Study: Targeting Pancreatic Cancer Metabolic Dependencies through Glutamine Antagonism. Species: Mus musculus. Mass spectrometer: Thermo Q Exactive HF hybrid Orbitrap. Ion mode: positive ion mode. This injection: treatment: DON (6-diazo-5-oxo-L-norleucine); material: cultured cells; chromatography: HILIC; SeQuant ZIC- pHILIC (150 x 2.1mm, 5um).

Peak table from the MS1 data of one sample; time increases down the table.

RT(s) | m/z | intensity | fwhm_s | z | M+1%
553 | 77.9917 | 4.2e4 | 23 | - | -
553 | 323.0571 | 4.1e4 | 20 | - | -
554 | 115.7992 | 1.6e5 | 10 | - | -
554 | 116.3432 | 1.5e5 | 12 | - | -
554 | 121.8647 | 1.4e5 | 18 | - | -
554 | 116.3665 | 1.2e5 | 18 | - | -
554 | 115.7762 | 1.2e5 | 18 | 3 | 37
554 | 371.1208 | 1.1e5 | 17 | - | -
554 | 121.8455 | 9.7e4 | 14 | - | -
554 | 78.0242 | 8.9e4 | 11 | - | -
554 | 121.8606 | 8.6e4 | 20 | - | -
554 | 487.7421 | 7.5e4 | 13 | - | -
554 | 79.0422 | 7.2e4 | 37 | - | -
554 | 78.0017 | 7.0e4 | 8 | - | -
554 | 121.8588 | 7.0e4 | 21 | - | -
554 | 77.9845 | 6.4e4 | 13 | - | -
554 | 121.8223 | 6.0e4 | 31 | - | -
554 | 78.0289 | 5.2e4 | 17 | - | -
554 | 121.8558 | 5.0e4 | 8 | - | -
554 | 77.9632 | 4.5e4 | 19 | - | -
554 | 71.0731 | 4.0e4 | 5 | - | -
554 | 121.8369 | 3.9e4 | 19 | - | -
554 | 77.9890 | 3.9e4 | 12 | - | -
554 | 78.0544 | 3.5e4 | 47 | - | -
556 | 78.0188 | 1.7e5 | 9 | - | -
556 | 78.0175 | 1.2e5 | 7 | - | -
556 | 77.9951 | 1.1e5 | 7 | - | -
556 | 71.0628 | 1.0e5 | 14 | - | -
556 | 121.8828 | 8.6e4 | 10 | - | -
556 | 77.9998 | 8.1e4 | 9 | - | -
556 | 157.0971 | 7.8e4 | 19 | - | -
556 | 78.0159 | 7.0e4 | 30 | - | -
556 | 121.8732 | 5.1e4 | 27 | - | -
556 | 77.9930 | 4.6e4 | 26 | - | -
557 | 77.9973 | 2.4e5 | 7 | - | -
557 | 487.5580 | 1.9e5 | 18 | - | -
557 | 80.0501 | 1.3e5 | 20 | - | -
557 | 130.5104 | 1.1e5 | 27 | - | -
557 | 77.9861 | 1.1e5 | 13 | - | -
557 | 121.8950 | 1.1e5 | 23 | - | -
557 | 78.0308 | 9.6e4 | 5 | - | -
557 | 121.9031 | 8.4e4 | 22 | - | -
557 | 78.0272 | 8.0e4 | 14 | - | -
557 | 68.0501 | 7.7e4 | 17 | - | -
557 | 121.7657 | 7.0e4 | 13 | - | -
557 | 487.5469 | 5.9e4 | 11 | - | -
557 | 78.0044 | 5.0e4 | 39 | - | -
557 | 77.9830 | 4.5e4 | 21 | - | -
557 | 121.8004 | 3.7e4 | 41 | - | -
558 | 116.0837 | 2.0e5 | 11 | - | -
558 | 78.0087 | 2.0e5 | 14 | - | -
558 | 70.0550 | 1.5e5 | 18 | - | -
558 | 149.0235 | 1.2e5 | 17 | - | -
558 | 194.0476 | 1.0e5 | 15 | - | -
558 | 77.9936 | 9.7e4 | 11 | - | -
558 | 78.0166 | 9.1e4 | 9 | - | -
558 | 297.0792 | 4.8e4 | 8 | - | -
560 | 116.0852 | 2.2e5 | 17 | - | -
560 | 130.2123 | 1.8e5 | 11 | - | -
560 | 78.0213 | 1.2e5 | 6 | - | -
560 | 121.8986 | 1.1e5 | 16 | - | -
560 | 244.0939 | 1.1e5 | 19 | - | -
560 | 121.8626 | 9.0e4 | 11 | - | -
560 | 70.0766 | 7.5e4 | 6 | - | -
560 | 121.9211 | 7.2e4 | 16 | - | -
560 | 487.3795 | 6.9e4 | 14 | - | -
560 | 78.0251 | 6.6e4 | 26 | - | -
560 | 78.0262 | 5.7e4 | 38 | - | -
560 | 116.4543 | 4.8e4 | 5 | - | -
560 | 78.0034 | 4.4e4 | 29 | - | -
560 | 70.0445 | 3.6e4 | 15 | - | -
561 | 121.9089 | 2.3e5 | 13 | - | -
561 | 122.1094 | 1.4e5 | 6 | - | -
561 | 121.8428 | 1.2e5 | 7 | - | -
561 | 138.0526 | 1.2e5 | 5 | - | -
561 | 115.9819 | 8.9e4 | 18 | - | -
561 | 78.0139 | 6.7e4 | 34 | - | -
561 | 77.9746 | 6.0e4 | 26 | - | -
561 | 116.4534 | 4.6e4 | 9 | - | -
561 | 77.9918 | 4.6e4 | 27 | - | -
561 | 692.5561 | 3.9e4 | 14 | - | -
562 | 77.9958 | 1.4e5 | 17 | - | -
562 | 116.0272 | 1.2e5 | 6 | - | -
562 | 130.4823 | 1.1e5 | 5 | - | -
562 | 487.7333 | 5.7e4 | 15 | - | -
562 | 189.1230 | 5.7e4 | 5 | - | -
562 | 93.7470 | 4.2e4 | 7 | - | -
562 | 171.1377 | 3.8e4 | 17 | - | -
562 | 216.6893 | 3.7e4 | 7 | - | -
563 | 130.2125 | 2.2e5 | 9 | - | -
563 | 129.8366 | 1.4e5 | 27 | - | -
563 | 212.1519 | 1.2e5 | 8 | - | -
563 | 77.9864 | 7.9e4 | 20 | - | -
563 | 111.0555 | 6.1e4 | 10 | - | -
563 | 129.0652 | 5.1e4 | 22 | - | -
563 | 113.0712 | 4.3e4 | 19 | - | -
563 | 73.0889 | 3.8e4 | 22 | - | -
564 | 130.1050 | 2.4e5 | 20 | 1 | 12
564 | 77.9969 | 2.2e5 | 8 | - | -
564 | 121.8442 | 9.8e4 | 15 | - | -
